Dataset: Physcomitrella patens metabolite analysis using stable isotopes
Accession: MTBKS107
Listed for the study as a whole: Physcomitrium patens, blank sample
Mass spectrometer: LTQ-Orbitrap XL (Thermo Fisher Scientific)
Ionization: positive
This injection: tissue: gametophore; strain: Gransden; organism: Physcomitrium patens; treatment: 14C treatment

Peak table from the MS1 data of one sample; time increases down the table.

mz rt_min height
626.245 14.62 3.1e4
144.048 14.65 1.4e5
325.287 14.65 4.9e4
163.148 14.65 4.7e4
163.155 14.65 4.5e4
325.306 14.65 4.4e4
210.160 14.67 9.7e4
211.163 14.67 5.9e4
253.210 14.67 5.7e4
496.346 14.67 4.9e4
389.295 14.67 4.1e4
361.273 14.67 3.8e4
181.073 14.67 3.5e4
238.228 14.67 3.3e4
268.229 14.67 3.2e4
254.214 14.67 3.2e4
497.349 14.67 3.1e4
181.575 14.67 3.1e4
444.145 14.69 1.8e5
266.223 14.69 1.2e5
252.207 14.69 1.0e5
388.292 14.69 8.2e4
182.985 14.72 2.2e5
179.639 14.80 3.7e4
389.156 14.80 3.0e4
279.101 14.84 1.4e5
280.104 14.84 1.0e5
180.141 14.84 5.0e4
281.108 14.84 4.3e4
286.074 14.88 4.8e4
312.155 14.88 3.7e4
345.265 14.91 6.9e4
346.268 14.91 5.0e4
347.272 14.91 3.8e4
173.136 14.91 3.1e4
182.985 14.96 2.3e5
171.149 14.96 1.4e5
456.154 14.96 6.3e4
457.157 14.96 5.8e4
154.119 14.96 3.4e4
458.160 14.96 2.9e4
359.275 15.00 2.3e5
370.134 15.00 2.0e5
371.138 15.00 1.9e5
179.138 15.00 1.7e5
179.639 15.00 1.6e5
360.278 15.00 1.2e5
180.141 15.00 1.1e5
372.141 15.00 1.1e5
353.108 15.00 7.3e4
354.111 15.00 6.1e4
180.643 15.00 6.0e4
398.166 15.00 5.8e4
399.169 15.00 5.7e4
361.282 15.00 5.3e4
355.115 15.00 3.5e4
400.173 15.00 3.4e4
181.144 15.00 3.1e4
335.097 15.00 3.0e4
401.017 15.12 3.1e4
427.229 15.16 1.7e5
221.121 15.16 1.4e5
428.232 15.16 1.1e5
218.549 15.16 8.7e4
399.197 15.16 5.9e4
219.050 15.16 5.9e4
435.082 15.16 5.8e4
436.091 15.16 5.4e4
429.236 15.16 5.2e4
222.125 15.16 4.8e4
437.094 15.16 3.6e4
400.201 15.16 3.2e4
323.172 15.19 1.8e5
278.115 15.19 1.2e5
596.266 15.19 9.2e4
597.270 15.19 7.9e4
324.176 15.19 7.1e4
279.118 15.19 4.5e4
349.197 15.19 3.1e4
599.276 15.19 3.0e4
492.183 15.19 2.9e4
548.254 15.22 7.1e4
549.257 15.22 6.4e4
547.250 15.22 5.5e4
442.190 15.22 5.3e4
443.194 15.22 3.5e4
121.084 15.25 1.4e5
171.103 15.25 5.7e4
441.187 15.25 5.2e4
375.276 15.25 3.9e4
188.141 15.25 3.3e4
166.091 15.25 3.1e4
166.081 15.25 3.0e4
170.100 15.27 1.4e5
461.185 15.27 1.1e5
460.182 15.27 1.1e5
166.083 15.27 1.0e5
395.311 15.27 6.8e4
122.087 15.27 6.0e4
390.287 15.27 4.6e4
195.146 15.27 4.6e4
389.299 15.27 4.3e4
390.302 15.27 3.2e4
240.181 15.30 1.2e5
684.390 15.30 9.6e4
195.123 15.30 9.5e4
431.112 15.30 9.3e4
340.160 15.30 9.1e4
685.393 15.30 8.3e4
462.188 15.30 7.9e4
281.107 15.30 7.0e4
683.387 15.30 6.8e4
432.115 15.30 6.8e4
231.050 15.30 5.2e4
341.164 15.30 5.0e4
277.092 15.30 4.6e4
433.119 15.30 3.5e4
390.048 15.30 3.4e4
278.095 15.30 2.9e4
197.658 15.33 1.5e5
394.308 15.33 1.4e5
205.131 15.33 1.0e5
205.632 15.33 5.3e4
410.258 15.33 4.4e4
260.139 15.33 3.8e4
198.661 15.33 3.5e4
606.223 15.33 2.9e4
204.127 15.35 2.2e5
407.248 15.35 1.7e5
204.629 15.35 1.5e5
408.251 15.35 1.2e5
409.254 15.35 7.9e4
172.128 15.38 5.5e4
623.248 15.38 5.0e4
622.244 15.38 4.7e4
182.081 15.38 3.9e4
310.150 15.38 3.7e4
172.630 15.38 3.3e4
206.134 15.38 3.2e4
317.144 15.38 3.1e4
610.225 15.38 3.0e4
408.096 15.41 3.7e4
409.099 15.41 3.6e4
286.074 15.41 3.6e4
171.149 15.44 1.4e5
163.133 15.44 6.1e4
298.150 15.44 4.0e4
141.959 15.48 1.0e5
348.129 15.48 5.8e4
349.132 15.48 3.5e4
392.101 15.52 2.0e5
393.104 15.52 1.8e5
394.108 15.52 8.4e4
376.172 15.52 8.2e4
223.064 15.52 7.3e4
377.175 15.52 7.0e4
378.178 15.52 3.8e4
375.092 15.52 3.7e4
190.071 15.52 3.3e4
210.160 15.54 1.3e5
171.150 15.54 1.1e5
510.361 15.57 6.3e4
402.308 15.57 6.0e4
414.161 15.57 3.3e4
211.163 15.59 2.0e5
115.075 15.59 5.9e4
170.148 15.59 5.7e4
170.650 15.59 3.9e4
403.311 15.59 3.6e4
340.196 15.59 3.5e4
577.841 15.59 3.0e4
339.302 15.61 2.4e5
313.169 15.61 1.7e5
340.304 15.61 1.3e5
170.165 15.61 1.3e5
339.330 15.61 1.1e5
170.151 15.61 1.1e5
171.166 15.61 1.0e5
339.290 15.61 8.4e4
170.167 15.61 8.2e4
133.086 15.61 7.9e4
280.229 15.61 7.5e4
339.338 15.61 7.5e4
339.333 15.61 7.1e4
340.297 15.61 6.0e4
171.669 15.61 5.4e4
340.292 15.61 5.3e4
198.054 15.61 4.9e4
171.156 15.61 4.9e4
340.337 15.61 4.4e4
170.135 15.61 4.1e4
171.155 15.61 3.9e4
341.301 15.61 3.9e4
341.337 15.61 3.8e4
578.118 15.61 3.6e4
578.089 15.61 3.6e4
341.295 15.61 3.5e4
282.235 15.61 3.5e4
317.225 15.61 3.3e4
170.142 15.61 3.0e4
